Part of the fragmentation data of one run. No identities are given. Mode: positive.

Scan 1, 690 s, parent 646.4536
mz,intensity
643.483,592
621.418,557
563.376,844
505.336,799
447.286,999
389.247,466
337.106,437
175.132,632
157.123,562
117.090,674

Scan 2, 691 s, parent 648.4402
mz,intensity
648.442,156
621.413,72
563.380,65
505.333,55
447.288,86
389.249,97
338.107,94
337.103,999
233.174,64
117.090,41

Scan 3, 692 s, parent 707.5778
mz,intensity
707.579,999
366.138,129
365.134,679
312.305,29
311.294,157
310.279,125
309.278,70
228.205,44
227.199,210
175.133,31

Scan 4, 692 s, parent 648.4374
mz,intensity
648.438,281
621.413,113
563.372,80
505.329,78
467.306,96
447.289,134
389.251,134
338.103,107
337.103,999
233.174,89

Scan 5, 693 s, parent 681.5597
mz,intensity
681.560,727
679.543,107
367.143,70
366.136,297
365.135,999
339.117,36
338.108,140
337.100,500
284.267,90

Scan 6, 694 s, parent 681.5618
mz,intensity
681.562,894
679.525,52
401.229,43
367.135,52
366.136,294
365.134,999
338.107,117
337.103,393
284.267,40
283.264,53

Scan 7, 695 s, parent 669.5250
mz,intensity
669.525,999
667.567,77
667.520,75
666.564,161
387.255,49
386.239,63
385.232,100
383.215,64
365.132,121
325.195,63

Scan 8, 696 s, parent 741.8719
mz,intensity
739.603,780
737.498,479
679.453,512
621.416,424
563.377,668
447.291,435
244.165,600
233.174,517
175.133,582
117.092,999

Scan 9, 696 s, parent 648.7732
mz,intensity
648.773,291
621.416,110
563.376,118
505.338,105
447.293,140
409.263,75
389.249,169
338.107,104
337.103,999
186.122,86

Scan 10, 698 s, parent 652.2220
mz,intensity
649.440,72
649.106,72
648.770,114
648.443,83
338.107,204
337.103,999

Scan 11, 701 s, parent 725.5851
mz,intensity
725.591,999
723.569,418
721.625,80
441.312,78
397.380,80
365.125,88
345.240,72
284.268,80
227.203,112
151.110,92

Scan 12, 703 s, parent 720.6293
mz,intensity
720.624,69
718.593,70
718.537,104
439.342,62
345.197,75
337.100,78
325.269,121
283.261,999
227.198,146
169.118,79

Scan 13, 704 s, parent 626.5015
mz,intensity
626.505,859
624.465,146
623.462,205
471.383,146
345.191,146
317.167,999
195.099,270
167.106,171
157.104,150
119.084,162

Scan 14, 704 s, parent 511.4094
mz,intensity
511.409,400
509.446,32
229.147,32
228.145,113
227.139,999
133.100,31
121.099,53

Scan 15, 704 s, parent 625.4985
mz,intensity
625.499,999
623.492,203
471.377,177
317.178,125
309.280,69
277.180,80
228.200,86
195.100,113
155.116,72
137.099,70

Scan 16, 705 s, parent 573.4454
mz,intensity
573.445,188
440.229,44
337.098,53
291.191,140
283.260,78
261.145,125
261.113,138
233.113,297
227.198,999
127.075,42

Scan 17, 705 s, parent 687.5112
mz,intensity
687.510,492
685.544,315
685.497,899
438.796,69
404.236,74
403.243,362
402.230,350
401.228,999
374.268,68
317.173,86

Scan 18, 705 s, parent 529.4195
mz,intensity
458.386,71
270.243,54
255.234,51
243.137,89
231.205,57
228.203,50
227.198,999
217.116,76
158.966,102
147.113,90

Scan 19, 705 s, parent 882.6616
mz,intensity
882.662,999
880.751,145
880.640,181
879.662,168
568.441,205
567.437,338
283.166,316
201.062,109
195.099,101
188.149,100

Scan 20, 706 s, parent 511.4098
mz,intensity
511.408,504
228.141,180
227.140,999
175.156,32
145.098,75
131.088,33
92.058,37

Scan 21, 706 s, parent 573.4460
mz,intensity
573.446,482
365.129,131
337.104,114
291.194,254
283.266,74
261.147,110
261.102,75
233.112,239
227.199,999
89.060,133

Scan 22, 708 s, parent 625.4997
mz,intensity
625.498,999
623.513,206
623.480,161
622.545,123
471.381,486
343.222,148
317.172,336
183.101,140
158.966,138
135.116,173

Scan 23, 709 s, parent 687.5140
mz,intensity
685.523,472
684.544,120
684.465,108
501.395,92
404.252,103
403.243,999
402.237,93
401.324,97
401.234,180
283.260,191

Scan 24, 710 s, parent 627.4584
mz,intensity
627.454,170
625.499,999
513.386,120
472.385,292
471.382,979
343.220,210
325.195,137
317.171,236
283.262,126
159.078,125

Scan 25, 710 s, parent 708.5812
mz,intensity
708.586,396
427.207,150
397.274,44
395.258,46
366.137,224
365.136,999
337.102,39
312.294,52
311.295,93
225.160,54

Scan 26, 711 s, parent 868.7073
mz,intensity
868.711,638
866.671,289
865.683,305
585.339,96
581.424,132
256.232,187
255.230,999
183.212,121
177.114,99
109.101,97

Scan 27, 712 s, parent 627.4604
mz,intensity
627.469,270
625.503,999
513.392,231
472.381,145
471.381,396
371.257,241
341.208,169
327.190,142
325.273,128
279.200,128

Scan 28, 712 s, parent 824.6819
mz,intensity
824.687,376
822.644,92
821.673,159
511.408,207
337.101,115
255.232,999
192.104,96
161.127,147
133.085,119
131.109,95

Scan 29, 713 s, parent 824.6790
mz,intensity
824.673,215
822.691,90
822.634,125
821.618,99
802.878,69
511.419,87
337.106,99
256.235,130
255.230,999
178.121,82

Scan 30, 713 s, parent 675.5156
mz,intensity
675.519,260
673.532,113
673.491,149
393.274,57
389.226,53
365.134,999
337.104,645
325.273,74
284.265,188
283.264,543

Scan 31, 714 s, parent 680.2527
mz,intensity
366.140,214
365.134,999
338.107,96
337.103,352
284.266,41
283.262,170

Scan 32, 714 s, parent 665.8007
mz,intensity
663.552,999
621.414,83
563.371,62
505.330,70
365.134,72
363.251,94
325.195,64
233.173,63
175.132,67
117.090,78

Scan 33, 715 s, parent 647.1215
mz,intensity
645.479,211
643.484,63
564.378,55
563.369,83
447.291,68
337.103,999
331.217,56
201.164,64
175.133,82
117.090,105

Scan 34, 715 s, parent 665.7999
mz,intensity
663.551,999
563.372,133
561.348,57
505.329,138
447.292,77
389.251,71
365.127,98
267.156,67
233.173,89
175.130,68

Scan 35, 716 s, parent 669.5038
mz,intensity
669.503,602
667.786,461
667.551,142
667.455,399
666.773,155
666.575,351
385.233,999
365.134,160
345.232,171
325.200,126

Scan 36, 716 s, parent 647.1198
mz,intensity
645.490,140
644.501,91
621.422,46
563.371,79
389.263,42
337.102,999
291.216,47
267.156,42
233.171,48
117.090,46

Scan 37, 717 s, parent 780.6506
mz,intensity
780.649,203
778.590,89
777.575,50
335.219,50
327.250,51
297.274,73
283.263,60
256.235,107
255.231,999
183.208,62

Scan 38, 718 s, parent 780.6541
mz,intensity
780.663,101
778.615,62
777.616,85
305.141,47
297.280,95
283.264,59
256.233,67
255.230,999
227.121,57
117.157,50

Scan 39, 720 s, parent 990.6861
mz,intensity
990.682,745
988.704,371
988.214,648
987.704,999
987.207,528
795.537,158
563.377,199
302.210,265
233.171,198
175.133,152

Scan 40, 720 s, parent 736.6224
mz,intensity
736.614,169
734.567,131
733.536,107
602.508,104
496.324,109
447.299,102
283.263,224
256.235,231
255.230,999
151.109,112

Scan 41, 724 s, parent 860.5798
mz,intensity
858.643,50
794.609,104
793.593,412
792.592,999
547.401,50
447.297,59
259.161,53
233.173,86
147.118,75
117.091,55

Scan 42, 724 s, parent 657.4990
mz,intensity
657.503,216
655.529,64
655.489,66
621.416,50
459.366,62
373.233,58
311.287,63
310.282,252
309.277,999
291.217,55

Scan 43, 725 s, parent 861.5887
mz,intensity
859.699,191
859.593,80
857.657,98
793.597,708
792.594,999
554.371,77
549.436,81
547.430,72
505.332,71
147.114,74

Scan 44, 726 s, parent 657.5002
mz,intensity
657.505,142
655.500,75
654.516,45
505.345,46
447.288,58
373.230,57
311.290,139
310.280,147
309.277,999
291.215,49

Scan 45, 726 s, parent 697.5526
mz,intensity
697.550,999
695.575,551
695.494,151
631.461,142
497.354,139
440.312,115
413.263,185
385.242,112
298.282,129
256.236,181

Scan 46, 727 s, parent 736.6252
mz,intensity
736.626,166
734.565,56
733.599,67
453.303,53
453.259,52
297.279,98
283.263,171
256.235,117
255.231,999
111.118,54

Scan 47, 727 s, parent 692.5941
mz,intensity
690.532,129
689.538,126
668.129,134
667.786,141
337.100,149
309.279,143
297.277,228
283.262,263
255.230,999
121.099,131

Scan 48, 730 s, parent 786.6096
mz,intensity
786.615,999
784.639,209
784.576,391
783.602,528
782.588,183
764.525,286
445.238,423
307.256,192
215.095,183
121.099,171

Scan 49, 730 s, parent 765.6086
mz,intensity
765.611,999
763.589,908
621.422,417
554.872,425
525.348,556
467.307,661
447.284,472
438.795,503
389.260,400
175.131,572

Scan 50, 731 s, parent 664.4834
mz,intensity
621.418,569
563.378,563
505.333,731
447.292,777
389.251,760
273.186,534
233.172,735
186.124,550
175.132,999
117.090,820

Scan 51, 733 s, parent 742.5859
mz,intensity
742.580,999
740.593,337
740.542,209
739.601,817
739.530,241
603.509,307
397.383,219
307.265,203
257.227,204
155.108,268

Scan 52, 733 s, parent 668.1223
mz,intensity
668.122,999
665.562,662
621.417,396
563.377,421
505.335,382
447.292,485
409.267,363
389.251,401
186.125,374
175.133,378

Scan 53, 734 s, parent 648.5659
mz,intensity
338.110,148
337.104,999
256.239,30
255.232,148

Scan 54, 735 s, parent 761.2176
mz,intensity
759.583,406
737.513,399
679.458,359
447.292,353
438.285,338
244.164,378
233.172,492
175.132,999
157.122,561
117.090,675

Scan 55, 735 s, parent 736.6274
mz,intensity
736.617,131
733.567,43
453.302,40
297.282,62
283.260,95
256.234,179
255.230,999
203.180,35
133.085,47

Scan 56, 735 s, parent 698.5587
mz,intensity
698.560,999
696.584,280
696.520,141
695.504,117
632.457,129
413.268,165
387.260,167
309.282,237
261.117,150
233.025,102

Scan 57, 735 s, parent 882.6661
mz,intensity
882.665,999
880.698,246
880.636,167
880.255,143
879.698,304
365.127,190
312.292,148
311.290,146
283.258,123
226.949,133

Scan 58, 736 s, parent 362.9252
mz,intensity
361.355,59
347.184,62
265.120,79
243.095,172
164.079,128
163.074,999
158.964,157
106.039,67
105.034,932
90.981,107

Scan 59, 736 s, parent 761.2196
mz,intensity
759.580,436
737.497,494
679.467,417
505.335,386
447.288,539
291.217,553
233.175,893
175.134,582
157.120,407
117.090,999

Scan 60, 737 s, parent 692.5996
mz,intensity
692.590,105
689.543,58
668.126,58
667.792,61
622.558,57
411.251,57
297.274,100
283.261,66
256.232,121
255.230,999

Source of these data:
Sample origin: Homo sapiens
Instrument: maXis
Study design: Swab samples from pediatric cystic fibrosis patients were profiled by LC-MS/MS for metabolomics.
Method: maXis LC-MS/MS
Clinical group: pediatric cystic fibrosis
Data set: Pediatric CF samples
